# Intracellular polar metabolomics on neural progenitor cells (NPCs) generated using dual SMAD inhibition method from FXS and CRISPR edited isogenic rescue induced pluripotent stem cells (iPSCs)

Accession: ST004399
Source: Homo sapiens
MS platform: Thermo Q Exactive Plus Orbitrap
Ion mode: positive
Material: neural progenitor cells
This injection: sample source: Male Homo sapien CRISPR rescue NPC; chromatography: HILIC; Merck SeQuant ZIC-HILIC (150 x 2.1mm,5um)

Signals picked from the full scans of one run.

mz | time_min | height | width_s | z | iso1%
88.076 | 0.27 | 4.1e6 | 9 | - | -
168.069 | 0.29 | 3.9e6 | 14 | - | -
105.102 | 0.36 | 2.4e6 | 20 | - | -
168.069 | 0.53 | 3.5e6 | 20 | - | -
90.092 | 0.55 | 1.1e6 | 27 | - | -
105.102 | 0.58 | 2.5e6 | 7 | - | -
95.061 | 0.65 | 8.3e5 | 17 | - | -
105.102 | 0.70 | 2.6e6 | 16 | - | -
168.069 | 0.79 | 3.7e6 | 12 | - | -
130.159 | 0.82 | 1.4e7 | 39 | 1 | 8
88.076 | 0.82 | 4.5e6 | 26 | - | -
105.102 | 1.03 | 2.7e6 | 12 | - | -
126.055 | 1.03 | 2.6e6 | 6 | - | -
90.092 | 1.06 | 1.2e6 | 10 | - | -
105.102 | 1.13 | 2.8e6 | 7 | - | -
95.061 | 1.13 | 9.0e5 | 46 | - | -
126.055 | 1.15 | 3.2e6 | 42 | - | -
73.077 | 1.15 | 9.4e5 | 105 | - | -
98.072 | 1.15 | 8.7e5 | 97 | - | -
141.102 | 1.15 | 6.5e5 | 68 | - | -
88.076 | 1.35 | 4.5e6 | 13 | - | -
90.092 | 1.42 | 9.8e5 | 6 | - | -
119.090 | 1.42 | 8.8e5 | 56 | - | -
105.102 | 1.47 | 2.8e6 | 33 | - | -
90.092 | 1.54 | 1.1e6 | 6 | - | -
168.069 | 1.56 | 3.7e6 | 52 | - | -
88.076 | 1.59 | 4.5e6 | 24 | - | -
90.092 | 1.61 | 1.1e6 | 17 | - | -
72.081 | 1.61 | 5.1e5 | 17 | - | -
237.196 | 1.63 | 9.9e5 | 43 | 1 | 16
130.159 | 1.66 | 1.9e6 | 13 | - | -
127.087 | 1.68 | 6.6e5 | 23 | 1 | 8
95.061 | 1.71 | 7.7e5 | 13 | - | -
138.102 | 1.71 | 6.8e5 | 48 | - | -
171.113 | 1.76 | 2.7e6 | 84 | - | -
339.289 | 1.78 | 6.1e5 | 7 | 1 | 29
627.534 | 1.80 | 1.7e6 | 7 | 1 | 45
788.544 | 1.80 | 1.2e6 | 7 | 1 | 54
812.543 | 1.80 | 1.1e6 | 9 | 1 | 46
762.527 | 1.80 | 1.0e6 | 7 | 1 | 47
840.573 | 1.80 | 9.3e5 | 9 | 1 | 47
904.589 | 1.80 | 9.3e5 | 7 | 1 | 48
790.559 | 1.80 | 8.4e5 | 7 | 1 | 55
625.518 | 1.80 | 8.3e5 | 9 | 1 | 39
814.557 | 1.80 | 7.1e5 | 9 | 1 | 46
504.323 | 1.80 | 6.2e5 | 10 | 1 | 30
629.550 | 1.80 | 5.0e5 | 7 | 1 | 59
902.574 | 1.80 | 5.0e5 | 7 | 1 | 52
663.453 | 1.83 | 2.3e6 | 7 | 1 | 43
766.537 | 1.83 | 2.2e6 | 9 | 1 | 44
768.552 | 1.83 | 1.8e6 | 10 | 1 | 53
680.479 | 1.83 | 9.8e5 | 7 | 1 | 61
84.508 | 1.83 | 9.7e5 | 13 | - | -
750.542 | 1.83 | 7.8e5 | 9 | 1 | 43
752.558 | 1.83 | 7.7e5 | 10 | 1 | 43
724.527 | 1.83 | 6.0e5 | 10 | 1 | 46
742.537 | 1.83 | 4.6e5 | 11 | 1 | 59
490.425 | 1.83 | 4.6e5 | 7 | - | -
744.553 | 1.85 | 1.4e6 | 13 | 1 | 49
430.380 | 1.85 | 9.8e5 | 9 | 1 | 31
892.626 | 1.85 | 8.3e5 | 9 | 2 | 77
936.652 | 1.85 | 8.1e5 | 10 | 2 | 95
914.639 | 1.85 | 7.0e5 | 10 | 2 | 92
958.665 | 1.85 | 6.8e5 | 10 | 2 | 115
870.613 | 1.85 | 5.5e5 | 10 | 2 | 115
980.678 | 1.85 | 5.4e5 | 10 | 2 | 89
716.522 | 1.85 | 5.1e5 | 13 | 1 | 48
689.148 | 1.85 | 4.6e5 | 7 | 3 | 83
782.568 | 1.87 | 4.4e6 | 13 | 1 | 50
810.599 | 1.87 | 4.4e6 | 13 | 1 | 53
808.584 | 1.87 | 4.2e6 | 11 | 1 | 48
812.614 | 1.87 | 2.5e6 | 14 | 1 | 51
836.615 | 1.87 | 9.3e5 | 11 | 1 | 56
838.629 | 1.87 | 9.2e5 | 11 | 1 | 45
834.599 | 1.87 | 6.7e5 | 11 | 1 | 55
806.569 | 1.87 | 5.1e5 | 11 | 1 | 57
718.537 | 1.87 | 4.9e5 | 14 | 1 | 53
758.568 | 1.90 | 1.7e7 | 14 | 1 | 45
786.599 | 1.90 | 1.4e7 | 16 | 1 | 48
784.584 | 1.90 | 7.0e6 | 13 | 1 | 47
756.553 | 1.90 | 2.4e6 | 13 | 1 | 48
746.604 | 1.90 | 1.3e6 | 20 | 1 | 51
84.620 | 1.90 | 9.1e5 | 16 | - | -
84.285 | 1.90 | 9.0e5 | 11 | - | -
780.552 | 1.90 | 8.1e5 | 11 | 1 | 47
87.400 | 1.90 | 6.8e5 | 13 | - | -
754.536 | 1.90 | 4.7e5 | 16 | 1 | 49
760.584 | 1.92 | 4.2e7 | 17 | 1 | 44
732.553 | 1.92 | 2.1e7 | 14 | 1 | 45
734.568 | 1.92 | 9.4e6 | 21 | 1 | 43
706.537 | 1.92 | 4.3e6 | 17 | 1 | 43
730.537 | 1.92 | 3.7e6 | 14 | 1 | 42
84.509 | 1.92 | 2.1e6 | 14 | - | -
184.073 | 1.92 | 1.6e6 | 19 | - | -
704.522 | 1.92 | 1.2e6 | 16 | 1 | 46
81.394 | 1.92 | 1.0e6 | 14 | - | -
393.285 | 1.95 | 4.7e6 | 10 | 1 | 20
376.259 | 1.95 | 2.8e6 | 10 | 1 | 24
444.331 | 1.95 | 7.4e5 | 10 | 1 | 28
400.305 | 1.95 | 6.9e5 | 10 | 1 | 25
356.279 | 1.95 | 6.3e5 | 11 | 1 | 21
415.211 | 1.97 | 8.5e5 | 10 | 1 | 24
387.180 | 1.99 | 1.9e7 | 10 | 1 | 24
404.206 | 1.99 | 5.6e6 | 10 | 1 | 25
432.237 | 1.99 | 3.1e6 | 11 | 1 | 24
105.070 | 1.99 | 3.1e6 | 10 | 1 | 9
267.122 | 1.99 | 1.6e6 | 10 | 1 | 15
121.065 | 1.99 | 1.1e6 | 10 | - | -
119.049 | 1.99 | 7.4e5 | 10 | - | -
118.065 | 1.99 | 5.5e5 | 13 | - | -
97.065 | 1.99 | 5.3e5 | 11 | - | -
91.055 | 1.99 | 4.8e5 | 16 | - | -
281.102 | 1.99 | 4.6e5 | 10 | - | -
243.183 | 2.02 | 9.1e5 | 10 | 2 | 29
123.081 | 2.02 | 6.3e5 | 16 | - | -
209.059 | 2.02 | 5.0e5 | 9 | - | -
532.340 | 2.04 | 2.1e6 | 10 | 1 | 43
283.117 | 2.04 | 7.5e5 | 10 | - | -
316.211 | 2.04 | 6.3e5 | 10 | - | -
288.253 | 2.04 | 5.6e5 | 10 | - | -
530.324 | 2.06 | 3.1e6 | 11 | - | -
504.309 | 2.06 | 1.0e6 | 9 | 1 | 22
328.232 | 2.06 | 6.7e5 | 9 | - | -
254.159 | 2.06 | 5.0e5 | 9 | - | -
528.308 | 2.06 | 4.9e5 | 11 | - | -
284.206 | 2.09 | 4.5e7 | 9 | 1 | 14
223.154 | 2.09 | 3.9e7 | 9 | 1 | 10
103.076 | 2.09 | 1.1e7 | 9 | 1 | 6
147.101 | 2.09 | 4.8e6 | 9 | 1 | 7
703.574 | 2.09 | 3.5e6 | 17 | 1 | 40
267.180 | 2.09 | 3.4e6 | 9 | 1 | 13
520.508 | 2.09 | 1.4e6 | 9 | 1 | 31
133.086 | 2.09 | 8.7e5 | 9 | - | -
480.308 | 2.09 | 6.9e5 | 13 | - | -
597.364 | 2.09 | 4.8e5 | 19 | - | -
240.180 | 2.11 | 1.3e8 | 9 | 1 | 11
509.311 | 2.11 | 4.6e6 | 11 | 2 | 56
502.292 | 2.11 | 4.4e6 | 11 | 1 | 28
531.325 | 2.11 | 3.5e6 | 13 | 2 | 42
553.337 | 2.11 | 1.7e6 | 10 | 2 | 53
956.562 | 2.11 | 1.1e6 | 13 | 1 | 47
489.314 | 2.11 | 9.4e5 | 13 | 2 | 49
575.351 | 2.11 | 9.1e5 | 11 | 2 | 62
268.211 | 2.11 | 8.6e5 | 7 | - | -
241.178 | 2.11 | 5.7e5 | 9 | - | -
191.128 | 2.11 | 5.7e5 | 9 | - | -
731.606 | 2.11 | 4.8e5 | 14 | 1 | 60
465.285 | 2.14 | 8.6e6 | 13 | 2 | 44
487.298 | 2.14 | 6.3e6 | 13 | 2 | 51
824.484 | 2.14 | 4.9e6 | 11 | 1 | 43
868.510 | 2.14 | 3.6e6 | 11 | 1 | 45
912.536 | 2.14 | 2.3e6 | 10 | 1 | 51
445.288 | 2.14 | 2.1e6 | 10 | 2 | 34
423.274 | 2.14 | 2.1e6 | 10 | 2 | 45
784.488 | 2.14 | 2.0e6 | 13 | 1 | 39
828.514 | 2.14 | 1.3e6 | 13 | 1 | 48
467.301 | 2.14 | 1.1e6 | 13 | 2 | 62
522.355 | 2.14 | 1.0e6 | 10 | 1 | 29
79.659 | 2.14 | 6.4e5 | 7 | - | -
72.265 | 2.14 | 6.0e5 | 14 | - | -
456.772 | 2.14 | 5.7e5 | 14 | - | -
77.213 | 2.14 | 5.2e5 | 7 | - | -
74.767 | 2.14 | 5.0e5 | 10 | - | -
478.785 | 2.14 | 4.6e5 | 7 | - | -
511.327 | 2.14 | 4.4e5 | 16 | 2 | 63
443.272 | 2.16 | 9.6e6 | 11 | 2 | 43
421.259 | 2.16 | 8.5e6 | 11 | 2 | 42
780.458 | 2.16 | 6.8e6 | 11 | 1 | 36
399.246 | 2.16 | 5.4e6 | 11 | 2 | 39
740.462 | 2.16 | 3.0e6 | 11 | 1 | 28
401.261 | 2.16 | 2.4e6 | 11 | 2 | 40
377.232 | 2.16 | 1.8e6 | 13 | 2 | 51
412.745 | 2.16 | 1.6e6 | 10 | 2 | 30
496.339 | 2.16 | 1.6e6 | 10 | 1 | 24
390.732 | 2.16 | 1.4e6 | 10 | 2 | 63
379.248 | 2.16 | 1.4e6 | 10 | 2 | 41
454.293 | 2.16 | 1.2e6 | 9 | 1 | 23
645.063 | 2.16 | 9.5e5 | 14 | 3 | 101
434.759 | 2.16 | 9.2e5 | 10 | 2 | 42
84.495 | 2.16 | 6.8e5 | 7 | - | -
72.321 | 2.16 | 6.4e5 | 6 | - | -
536.660 | 2.16 | 6.1e5 | 16 | 3 | 84
82.105 | 2.16 | 6.1e5 | 6 | - | -
370.735 | 2.16 | 5.5e5 | 10 | - | -
392.748 | 2.16 | 4.6e5 | 10 | - | -
659.738 | 2.16 | 4.4e5 | 16 | 3 | 141
527.660 | 2.18 | 7.0e6 | 16 | 3 | 72
736.431 | 2.18 | 6.5e6 | 11 | 1 | 37
571.686 | 2.18 | 6.3e6 | 14 | 3 | 73
586.362 | 2.18 | 4.7e6 | 16 | 3 | 105
512.985 | 2.18 | 4.6e6 | 16 | 3 | 79
601.037 | 2.18 | 3.3e6 | 16 | 3 | 89
696.436 | 2.18 | 3.1e6 | 11 | 1 | 32
498.310 | 2.18 | 3.1e6 | 14 | 3 | 78
652.411 | 2.18 | 2.4e6 | 11 | 1 | 31
630.722 | 2.18 | 1.4e6 | 14 | 3 | 83
368.719 | 2.18 | 1.1e6 | 11 | 2 | 36
892.538 | 2.18 | 1.0e6 | 13 | 2 | 123
507.309 | 2.18 | 8.4e5 | 13 | 3 | 70
521.985 | 2.18 | 6.9e5 | 17 | - | -
